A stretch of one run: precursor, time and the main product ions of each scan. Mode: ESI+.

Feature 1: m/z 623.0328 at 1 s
214.838 31
368.792 30
415.972 27
477.989 40
540.005 83
541.004 28
558.035 22
623.032 100

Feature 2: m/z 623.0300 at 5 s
289.937 66
309.028 51
393.970 33
446.769 43
466.345 41
475.988 55
477.990 57
540.010 94
558.025 51
623.032 100

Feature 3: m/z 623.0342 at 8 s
123.017 37
139.080 45
286.950 43
290.978 36
382.980 37
413.978 37
415.979 27
475.999 69
540.004 100
541.012 36
544.011 39
558.030 34
623.025 93

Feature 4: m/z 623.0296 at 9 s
206.977 33
212.922 36
287.947 31
310.971 28
333.952 24
414.264 27
415.053 27
475.988 18
477.989 37
540.002 76
541.012 25
558.018 22
623.033 100

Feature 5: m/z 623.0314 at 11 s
188.016 32
289.933 24
308.728 32
415.958 26
452.874 39
455.980 29
468.959 54
476.004 34
476.993 24
477.983 24
527.506 32
540.001 100
541.025 23
623.033 64

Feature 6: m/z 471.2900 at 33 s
75.066 9
101.075 21
129.104 21
132.105 18
147.075 37
183.145 16
195.119 10
210.159 14
227.100 20
230.111 9
244.128 100
244.169 9
269.110 12
302.185 9

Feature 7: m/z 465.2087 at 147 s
136.075 14
145.063 10
146.060 30
169.846 8
188.070 100
189.074 14
190.079 9
200.111 8
205.099 15
246.091 8
252.049 8
292.167 9
332.212 9
368.177 8

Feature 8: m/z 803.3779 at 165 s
84.083 16
217.120 14
230.112 11
244.130 22
258.146 11
332.144 21
373.179 12
444.248 14
445.238 24
454.231 14
472.242 57
474.259 11
800.393 11
803.380 100

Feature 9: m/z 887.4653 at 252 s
213.128 7
224.096 7
230.119 9
252.128 8
365.219 17
383.227 10
387.226 8
480.280 25
481.287 12
624.248 11
627.347 27
772.402 10
884.397 8
887.464 100

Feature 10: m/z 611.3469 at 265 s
197.126 19
201.124 21
230.114 27
233.186 21
240.094 17
245.114 100
263.134 18
287.148 18
345.178 35
360.189 19
486.254 17
583.323 28
584.325 19
587.823 17

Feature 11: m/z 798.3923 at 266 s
213.122 15
229.148 21
233.130 49
245.121 16
261.122 61
262.125 20
275.175 21
279.136 16
341.192 17
359.199 21
376.186 100
377.190 19
489.250 15
647.313 18

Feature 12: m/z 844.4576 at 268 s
203.085 18
213.124 20
214.148 18
245.111 100
246.119 34
298.221 18
444.234 17
583.338 22
583.397 18
737.472 20
827.416 31
828.427 21
838.505 56
839.493 33

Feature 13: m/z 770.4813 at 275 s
199.138 10
213.126 8
314.183 10
324.202 9
342.179 14
358.230 7
376.183 9
376.221 27
388.977 8
473.276 100
474.276 65
475.273 8
572.345 10
770.476 8

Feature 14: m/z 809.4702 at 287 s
183.170 7
229.153 7
244.125 8
337.086 6
342.176 13
376.219 11
473.267 100
474.271 34
475.276 10
572.327 13
573.861 8
638.347 8
705.886 6
751.415 9

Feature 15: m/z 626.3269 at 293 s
80.056 19
129.116 18
178.091 18
183.147 58
211.148 43
229.153 35
233.191 17
273.133 100
274.137 31
301.127 62
302.129 19
326.204 22
378.113 17
623.024 17

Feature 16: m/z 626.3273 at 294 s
116.071 49
183.147 100
206.058 31
211.143 91
212.145 23
217.134 32
233.188 35
245.112 23
273.132 91
274.137 48
301.131 68
326.208 64
398.182 60
399.220 26

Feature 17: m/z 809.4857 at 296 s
229.152 19
342.193 15
360.192 30
383.710 11
450.534 11
473.275 100
474.274 15
477.996 14
575.281 21
617.102 13
630.767 12
651.454 11
701.643 11
807.450 20

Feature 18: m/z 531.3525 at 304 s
71.050 12
110.069 21
162.102 21
173.089 14
226.076 12
233.183 14
235.087 13
235.119 39
236.124 16
279.243 13
385.815 13
388.859 13
522.073 13
531.347 100

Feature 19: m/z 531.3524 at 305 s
108.090 8
126.056 9
221.139 8
229.155 10
233.199 9
235.117 93
246.990 10
294.907 9
307.911 11
328.991 10
406.351 9
435.255 9
513.337 9
531.354 100

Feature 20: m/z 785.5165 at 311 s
76.887 12
106.892 12
191.004 11
233.189 51
244.130 39
245.136 13
310.206 17
468.990 13
488.264 10
528.087 11
553.333 100
553.516 11
554.333 39
573.234 12

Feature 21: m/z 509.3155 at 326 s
151.011 8
174.057 7
209.991 8
242.159 8
244.171 7
263.084 7
264.182 8
266.151 100
267.156 15
267.164 20
284.162 17
340.023 7
447.998 7
507.238 11

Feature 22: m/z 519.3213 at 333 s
125.103 9
134.999 7
159.069 7
166.082 7
167.093 8
223.008 8
233.195 7
260.164 100
261.168 30
262.178 13
269.063 8
336.264 7
355.990 7
479.279 7

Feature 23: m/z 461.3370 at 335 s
91.054 8
163.114 8
165.049 6
165.095 7
210.135 6
217.153 16
229.153 28
233.189 100
234.194 10
272.013 6
311.164 7
417.341 8
427.292 6
434.220 7

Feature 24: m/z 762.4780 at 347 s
229.154 100
230.161 17
233.188 91
245.135 12
247.909 12
274.163 16
302.149 28
325.277 13
376.223 29
377.230 16
399.200 16
513.281 16
530.303 77
531.296 45

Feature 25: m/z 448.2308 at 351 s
83.053 14
97.086 13
107.075 10
129.051 10
133.065 100
134.069 13
149.098 11
172.121 11
188.136 10
221.189 11
239.050 10
281.073 11
330.160 11
335.091 11

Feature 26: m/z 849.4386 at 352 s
189.083 9
191.015 9
227.154 9
312.828 9
314.046 9
355.056 11
419.240 58
420.246 17
431.981 8
453.190 100
454.194 47
455.190 11
551.497 12
788.206 10

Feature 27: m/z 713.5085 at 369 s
107.084 6
162.125 7
282.281 27
283.282 10
299.304 100
299.358 7
300.307 9
301.306 13
335.157 7
374.671 8
437.196 29
451.234 7
565.681 7
623.097 6

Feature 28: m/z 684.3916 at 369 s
235.014 4
270.185 100
271.188 32
293.145 4
309.063 4
323.061 5
437.194 63
438.196 25
438.251 4
439.199 6

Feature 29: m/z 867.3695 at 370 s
437.190 4
453.167 100
454.170 32
455.166 12

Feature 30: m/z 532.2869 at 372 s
92.949 11
119.087 10
120.087 15
131.087 11
135.086 10
214.162 12
232.070 10
284.134 10
301.039 11
326.949 12
437.192 100
438.195 57
439.195 22
462.169 11

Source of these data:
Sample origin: Pseudomonas aeruginosa
Instrument: maXis
Preparation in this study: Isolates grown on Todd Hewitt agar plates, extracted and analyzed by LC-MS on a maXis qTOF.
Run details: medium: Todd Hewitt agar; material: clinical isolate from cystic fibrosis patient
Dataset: CF Strains Todd Hewitt Agar
